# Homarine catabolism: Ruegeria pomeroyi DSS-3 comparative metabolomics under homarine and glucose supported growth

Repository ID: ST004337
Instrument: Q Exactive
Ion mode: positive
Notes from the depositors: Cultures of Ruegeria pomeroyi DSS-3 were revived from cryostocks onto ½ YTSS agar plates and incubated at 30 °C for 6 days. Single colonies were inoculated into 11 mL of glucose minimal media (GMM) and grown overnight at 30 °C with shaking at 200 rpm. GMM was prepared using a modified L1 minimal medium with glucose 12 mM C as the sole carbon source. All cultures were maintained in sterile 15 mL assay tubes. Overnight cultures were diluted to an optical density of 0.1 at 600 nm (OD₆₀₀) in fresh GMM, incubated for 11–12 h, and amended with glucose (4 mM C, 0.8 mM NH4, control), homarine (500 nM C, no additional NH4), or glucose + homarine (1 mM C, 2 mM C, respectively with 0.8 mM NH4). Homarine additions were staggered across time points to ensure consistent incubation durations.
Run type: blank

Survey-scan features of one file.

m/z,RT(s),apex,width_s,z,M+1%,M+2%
150.088,247,2.4e4,8,-,-,-
163.117,247,2.1e4,9,-,-,-
131.156,247,1.7e4,9,-,-,-
229.236,247,1.6e4,20,-,-,-
174.113,247,1.6e4,70,-,-,-
399.891,247,1.5e4,36,-,-,-
315.301,248,5.5e4,50,1,28,-
340.348,248,1.7e4,70,-,-,-
72.045,248,1.4e4,48,-,-,-
366.373,248,1.4e4,24,-,-,-
199.080,249,5.5e4,24,-,-,-
182.134,249,2.1e4,11,-,-,-
247.165,249,1.6e4,103,-,-,-
475.297,250,2.5e4,125,-,-,-
229.068,250,1.5e4,24,-,-,-
135.117,251,1.8e4,11,-,-,-
181.170,251,1.6e4,26,-,-,-
98.097,251,1.5e4,45,-,-,-
97.084,251,5.1e4,7,-,-,-
106.075,251,1.7e4,117,-,-,-
231.251,251,1.7e4,47,-,-,-
148.087,251,1.6e4,9,-,-,-
218.212,251,1.6e4,37,-,-,-
144.102,251,1.5e4,87,-,-,-
227.317,251,1.5e4,25,-,-,-
68.050,251,1.3e4,7,-,-,-
383.218,252,1.6e4,109,-,-,-
142.098,252,1.5e4,11,-,-,-
302.305,252,1.5e4,20,-,-,-
127.050,252,1.4e4,103,-,-,-
367.094,252,1.3e4,36,-,-,-
189.149,252,1.3e4,30,-,-,-
257.150,254,1.4e4,14,-,-,-
89.108,254,1.3e4,90,-,-,-
140.082,255,1.0e5,7,-,-,-
137.082,255,6.9e4,8,-,-,-
154.098,255,5.4e4,4,-,-,-
117.066,255,5.3e4,7,-,-,-
131.082,255,5.0e4,12,-,-,-
128.082,255,3.9e4,9,-,-,-
152.082,255,3.8e4,8,-,-,-
136.087,255,3.6e4,6,-,-,-
170.093,255,3.3e4,7,-,-,-
156.077,255,3.2e4,7,-,-,-
69.045,255,3.0e4,17,-,-,-
165.147,255,2.5e4,148,-,-,-
149.082,255,2.2e4,16,-,-,-
142.061,255,1.7e4,9,-,-,-
120.066,255,1.7e4,116,-,-,-
176.092,255,1.5e4,21,-,-,-
259.148,257,1.6e4,50,-,-,-
160.097,259,1.8e4,35,-,-,-
266.160,259,1.4e4,14,-,-,-
198.113,259,1.3e4,29,-,-,-
365.316,260,2.0e4,105,-,-,-
78.956,263,1.5e4,23,-,-,-
180.044,263,1.3e4,12,-,-,-
191.164,263,1.3e4,18,-,-,-
119.085,265,1.4e4,16,-,-,-
424.363,267,1.6e4,31,-,-,-
367.332,267,1.6e4,126,-,-,-
105.070,267,1.4e4,27,-,-,-
432.238,267,1.3e4,8,-,-,-
182.118,268,2.0e4,40,-,-,-
242.248,268,1.4e4,8,-,-,-
202.217,269,1.7e4,74,-,-,-
217.107,269,1.7e4,31,-,-,-
334.311,270,2.2e4,17,-,-,-
416.861,270,1.4e4,24,-,-,-
225.196,271,1.4e4,67,-,-,-
398.374,271,1.3e4,8,-,-,-
405.135,272,7.7e4,38,-,-,-
360.324,273,1.4e4,15,-,-,-
197.065,274,6.7e4,21,-,-,-
115.087,274,4.0e4,17,-,-,-
164.107,274,1.6e4,39,-,-,-
94.053,274,1.5e4,54,-,-,-
159.077,274,1.5e4,90,-,-,-
170.129,274,1.5e4,31,-,-,-
149.117,274,1.3e4,26,-,-,-
175.083,275,5.8e4,21,-,-,-
117.103,275,2.8e4,18,-,-,-
209.154,275,1.6e4,73,-,-,-
150.091,275,1.5e4,50,-,-,-
107.086,275,1.3e4,22,-,-,-
182.190,276,2.5e4,6,-,-,-
421.109,276,1.4e4,28,-,-,-
129.102,277,1.3e4,17,-,-,-
189.149,278,1.5e4,11,-,-,-
134.118,279,1.0e5,13,-,-,-
384.157,279,4.4e4,38,-,-,-
193.159,279,2.0e4,199,-,-,-
257.150,280,1.6e4,73,-,-,-
385.158,282,1.9e4,7,-,-,-
164.067,282,1.5e4,54,-,-,-
112.062,283,4.8e4,21,-,-,-
157.170,283,4.3e4,107,-,-,-
123.941,283,2.4e4,19,-,-,-
148.994,283,2.4e4,24,-,-,-
382.150,283,2.1e4,31,-,-,-
222.149,283,1.7e4,168,-,-,-
347.306,283,1.3e4,37,-,-,-
212.165,283,1.3e4,35,-,-,-
134.090,284,2.5e4,12,-,-,-
121.089,284,1.6e4,123,-,-,-
170.060,285,3.5e4,18,-,-,-
133.084,285,2.1e4,27,-,-,-
89.060,285,1.6e4,81,-,-,-
108.964,285,1.5e4,22,-,-,-
406.138,285,1.5e4,33,-,-,-
60.067,285,1.4e4,25,-,-,-
107.967,286,9.9e4,25,-,-,-
151.092,286,1.7e4,61,-,-,-
547.915,286,1.4e4,9,-,-,-
192.945,287,2.3e4,19,-,-,-
180.096,287,1.9e4,30,-,-,-
340.348,287,1.7e4,60,-,-,-
404.032,287,1.7e4,25,-,-,-
284.295,287,1.5e4,69,-,-,-
277.922,288,1.5e4,12,-,-,-
184.052,288,1.5e4,14,-,-,-
319.055,289,4.5e4,30,-,-,-
125.096,289,1.5e4,91,-,-,-
237.196,289,1.3e4,58,-,-,-
161.067,290,1.1e5,20,-,-,-
199.023,290,2.1e4,15,-,-,-
229.068,290,1.4e4,9,-,-,-
154.044,291,1.5e4,93,-,-,-
218.212,291,1.4e4,55,-,-,-
273.089,293,1.3e5,28,1,13,-
165.074,293,6.3e4,37,-,-,-
137.038,293,1.6e4,20,-,-,-
240.171,293,1.4e4,50,-,-,-
227.313,293,1.3e4,38,-,-,-
167.084,294,1.3e5,41,-,-,-
135.097,294,5.8e4,34,-,-,-
104.107,294,3.3e4,28,-,-,-
191.164,294,1.5e4,28,-,-,-
221.137,294,1.5e4,23,-,-,-
269.101,295,2.2e4,27,-,-,-
367.094,295,1.5e4,23,-,-,-
132.056,296,1.9e4,90,-,-,-
214.180,297,1.6e4,41,-,-,-
144.102,298,1.4e4,28,-,-,-
217.107,298,1.3e4,6,-,-,-
200.128,299,1.5e4,21,-,-,-
170.129,299,1.5e4,50,-,-,-
134.090,300,3.9e4,27,-,-,-
182.109,300,1.9e4,31,-,-,-
360.324,300,1.5e4,14,-,-,-
468.389,300,1.3e4,25,-,-,-
85.052,301,2.6e4,25,-,-,-
105.070,301,1.4e4,47,-,-,-
96.056,302,1.7e4,40,-,-,-
234.067,303,1.6e4,39,-,-,-
225.066,303,1.6e4,14,-,-,-
84.056,304,1.2e5,4,-,-,-
124.087,304,1.1e5,4,-,-,-
122.072,304,1.1e5,4,-,-,-
151.097,304,9.7e4,4,-,-,-
126.066,304,9.5e4,4,-,-,-
102.067,304,9.2e4,4,-,-,-
87.092,304,9.1e4,4,-,-,-
85.077,304,9.1e4,4,-,-,-
145.097,304,8.9e4,4,-,-,-
117.066,304,8.8e4,4,-,-,-
154.097,304,8.1e4,4,-,-,-
125.082,304,7.8e4,64,-,-,-
136.087,304,7.4e4,6,-,-,-
128.082,304,6.7e4,4,-,-,-
89.072,304,6.5e4,4,-,-,-
156.077,304,6.3e4,6,-,-,-
152.082,304,5.6e4,4,-,-,-
115.087,304,5.0e4,6,-,-,-
126.103,304,4.6e4,4,-,-,-
143.082,304,4.4e4,10,-,-,-
141.047,304,4.2e4,30,-,-,-
142.061,304,4.0e4,4,-,-,-
153.077,304,3.8e4,5,-,-,-
150.103,304,3.4e4,5,-,-,-
146.093,304,2.5e4,37,-,-,-
176.092,304,2.3e4,10,-,-,-
157.097,304,2.2e4,76,-,-,-
141.066,304,2.0e4,40,-,-,-
84.045,304,1.8e4,33,-,-,-
203.107,304,1.6e4,47,-,-,-
120.102,305,1.9e4,13,-,-,-
137.065,305,1.6e4,38,-,-,-
259.169,305,1.4e4,52,-,-,-
186.222,307,3.9e4,60,-,-,-
255.081,307,3.9e4,32,-,-,-
316.285,307,2.5e4,166,-,-,-
146.081,308,1.5e4,17,-,-,-
127.073,309,5.5e4,3,-,-,-
186.113,310,1.6e4,18,-,-,-
246.243,310,1.4e4,56,-,-,-
538.164,310,1.4e4,23,-,-,-
218.936,311,1.5e4,43,-,-,-
245.095,312,1.5e4,62,-,-,-
100.076,313,1.4e5,34,-,-,-
340.268,314,1.6e4,13,-,-,-
401.887,315,1.4e4,23,-,-,-
213.060,317,3.2e4,20,-,-,-
143.154,320,1.4e4,16,-,-,-
177.132,321,1.5e4,27,-,-,-
399.891,321,1.4e4,32,-,-,-
423.183,321,1.4e4,21,-,-,-
148.095,322,1.6e4,15,-,-,-
144.928,322,1.5e4,36,-,-,-
282.191,322,1.6e4,42,-,-,-
296.108,324,1.3e4,30,-,-,-
118.062,326,3.0e4,28,-,-,-
191.164,326,1.7e4,22,-,-,-
222.113,326,1.5e4,51,-,-,-
217.159,326,1.4e4,8,-,-,-
144.081,326,1.4e4,9,-,-,-
140.043,327,2.6e4,31,-,-,-
610.184,327,1.8e4,194,-,-,-
360.324,327,1.7e4,18,-,-,-
191.128,327,1.5e4,41,-,-,-
231.251,327,1.5e4,23,-,-,-
101.108,327,1.4e4,9,-,-,-
78.956,327,1.3e4,36,-,-,-
468.390,327,1.3e4,16,-,-,-
240.049,328,2.3e4,22,-,-,-
211.108,328,1.8e4,27,-,-,-
340.268,328,1.6e4,11,-,-,-
158.118,328,1.5e4,24,-,-,-
221.137,328,1.5e4,22,-,-,-
128.131,329,9.5e4,13,-,-,-
227.163,329,1.5e4,108,-,-,-
124.103,329,1.4e4,124,-,-,-
275.104,329,1.4e4,30,-,-,-
313.285,329,1.4e4,7,-,-,-
202.094,330,6.6e4,26,-,-,-
117.066,330,5.9e4,4,-,-,-
85.077,330,5.1e4,12,-,-,-
87.092,330,4.8e4,4,-,-,-
130.061,330,4.0e4,22,-,-,-
154.098,330,3.8e4,8,-,-,-
139.098,330,3.0e4,12,-,-,-
115.087,330,2.7e4,11,-,-,-
156.077,330,2.5e4,4,-,-,-
131.082,330,2.2e4,8,-,-,-
187.144,330,1.6e4,56,-,-,-
114.055,330,1.4e4,24,-,-,-
100.087,330,1.4e4,8,-,-,-
372.347,330,1.3e4,6,-,-,-
162.009,331,1.7e4,61,-,-,-
125.096,331,1.5e4,26,-,-,-
84.064,332,1.3e5,44,-,-,-
332.162,332,2.2e4,15,-,-,-
98.091,333,3.8e4,5,-,-,-
194.154,333,1.6e4,49,-,-,-
140.143,334,8.3e4,40,-,-,-
220.133,335,7.1e4,403,-,-,-
371.327,335,2.1e4,28,-,-,-
394.353,335,2.1e4,23,-,-,-
278.211,336,2.1e4,25,-,-,-
244.191,336,2.0e4,39,-,-,-
250.178,336,1.9e4,23,-,-,-
142.117,336,1.5e4,10,-,-,-
98.091,337,7.2e4,4,-,-,-
274.274,337,4.6e4,222,-,-,-
101.060,337,2.7e4,19,-,-,-
150.091,337,1.9e4,8,-,-,-
128.082,337,1.8e4,21,-,-,-
408.368,337,1.7e4,73,-,-,-
295.210,337,1.6e4,47,-,-,-
69.045,338,3.0e4,21,-,-,-
552.871,338,2.5e4,9,-,-,-
352.259,338,2.1e4,13,-,-,-
148.097,339,6.1e4,13,-,-,-
84.056,339,4.2e4,13,-,-,-
306.181,339,2.3e4,115,-,-,-
188.128,339,1.9e4,88,-,-,-
140.011,339,1.8e4,93,-,-,-
209.154,339,1.7e4,16,-,-,-
204.123,339,1.5e4,40,-,-,-
176.140,340,2.5e4,15,-,-,-
149.060,340,2.3e4,26,-,-,-
166.086,341,1.1e5,27,-,-,-
224.165,341,2.2e4,13,-,-,-
220.169,341,2.1e4,8,-,-,-
352.047,341,1.9e4,23,-,-,-
241.155,342,1.0e5,439,-,-,-
680.479,342,3.4e4,11,-,-,-
144.081,342,2.9e4,14,-,-,-
61.049,342,2.4e4,10,-,-,-
145.986,342,2.3e4,34,-,-,-
141.508,343,4.5e4,6,-,-,-
397.270,343,2.8e4,36,-,-,-
107.086,343,2.4e4,10,-,-,-
493.327,343,2.3e4,158,-,-,-
79.042,343,2.3e4,10,-,-,-
243.207,344,3.9e4,6,-,-,-
302.147,344,3.6e4,12,-,-,-
140.959,344,3.2e4,31,-,-,-
198.185,344,3.1e4,4,-,-,-
80.050,344,5.6e4,46,-,-,-
229.199,344,3.8e4,14,-,-,-
189.139,344,2.3e4,14,-,-,-
161.096,345,7.2e4,326,-,-,-
127.125,345,5.1e4,23,-,-,-
133.063,345,3.9e4,14,-,-,-
197.129,345,3.0e4,17,-,-,-
112.112,345,2.5e4,29,-,-,-
420.332,345,2.3e4,147,-,-,-
120.081,346,7.2e4,39,-,-,-
82.053,346,5.1e4,289,-,-,-
100.040,346,3.6e4,20,-,-,-
67.042,346,3.5e4,84,-,-,-
306.181,346,2.8e4,5,-,-,-
173.130,347,5.7e4,20,-,-,-
336.326,347,4.6e4,221,-,-,-
139.018,347,4.5e4,15,-,-,-
227.308,347,3.2e4,17,-,-,-
141.508,348,6.8e4,7,-,-,-
371.363,348,2.5e4,14,-,-,-
65.027,348,2.4e4,14,-,-,-
95.061,349,1.3e5,34,-,-,-
277.095,349,4.5e4,21,-,-,-
343.296,350,7.0e4,107,-,-,-
396.916,350,4.8e4,18,-,-,-
536.166,351,5.9e4,43,-,-,-
141.001,352,5.7e4,159,-,-,-
107.071,353,4.1e4,16,-,-,-
148.112,353,4.0e4,23,-,-,-
339.264,354,8.0e4,72,-,-,-
104.037,354,3.5e4,7,-,-,-
154.122,354,2.5e4,8,-,-,-
175.140,355,6.6e4,18,-,-,-
226.180,355,5.7e4,69,-,-,-
179.163,355,4.5e4,33,-,-,-
145.097,355,4.4e4,10,-,-,-
234.185,355,4.2e4,42,-,-,-
141.162,356,8.3e4,4,-,-,-
474.894,356,4.6e4,17,-,-,-
391.961,356,3.9e4,70,-,-,-
195.123,357,4.0e4,8,-,-,-
152.047,358,5.5e4,32,-,-,-
105.043,358,3.9e4,17,-,-,-
78.035,359,8.4e4,21,-,-,-
384.358,359,6.5e4,26,-,-,-
195.027,359,5.8e4,14,-,-,-
112.051,359,5.7e4,68,-,-,-
96.077,359,5.8e4,21,-,-,-
125.108,359,5.8e4,22,-,-,-
95.086,359,4.3e4,21,-,-,-
139.123,359,4.0e4,259,-,-,-
119.061,360,1.2e5,24,-,-,-
163.056,360,1.2e5,13,-,-,-
105.045,360,7.5e4,9,-,-,-
250.988,360,5.7e4,20,-,-,-
120.067,360,4.5e4,7,-,-,-
141.105,361,1.2e5,28,-,-,-
144.087,361,9.1e4,21,-,-,-
106.053,361,7.5e4,16,-,-,-
492.324,362,8.6e4,179,-,-,-
108.081,362,6.9e4,300,-,-,-
290.269,362,6.5e4,55,-,-,-
142.519,362,5.5e4,10,-,-,-
227.303,363,6.4e4,33,-,-,-
212.144,363,6.1e4,81,-,-,-
96.045,364,1.1e5,20,-,-,-
137.116,364,7.7e4,40,-,-,-
256.166,364,5.7e4,19,-,-,-
145.097,364,5.5e4,6,-,-,-
139.018,364,5.3e4,7,-,-,-
67.042,364,4.2e4,21,-,-,-
123.314,364,4.1e4,9,-,-,-
141.508,366,1.3e5,11,-,-,-
256.264,366,4.4e4,46,-,-,-
141.162,367,6.2e4,11,-,-,-
336.326,367,4.4e4,32,-,-,-
198.149,368,6.0e4,9,-,-,-
116.107,368,6.0e4,22,-,-,-
195.123,368,4.0e4,30,-,-,-
335.158,368,3.1e4,7,-,-,-
302.147,368,2.8e4,11,-,-,-
141.643,369,4.3e4,8,-,-,-
148.112,369,3.8e4,26,-,-,-
269.097,371,5.9e4,20,-,-,-
98.985,371,3.3e4,18,-,-,-
166.086,372,4.2e4,13,-,-,-
277.095,372,3.9e4,53,-,-,-
133.063,372,3.6e4,15,-,-,-
342.203,372,2.7e4,38,-,-,-
193.134,372,2.7e4,72,-,-,-
192.175,373,3.5e4,13,-,-,-
93.041,374,8.1e4,315,-,-,-
75.101,374,4.4e4,65,-,-,-
244.263,374,3.3e4,7,-,-,-
371.327,374,2.5e4,26,-,-,-
340.348,374,2.4e4,8,-,-,-
189.073,374,2.0e4,13,-,-,-
317.192,374,2.4e4,9,-,-,-
397.270,374,2.3e4,62,-,-,-
280.165,374,2.2e4,15,-,-,-
360.324,374,2.0e4,58,-,-,-
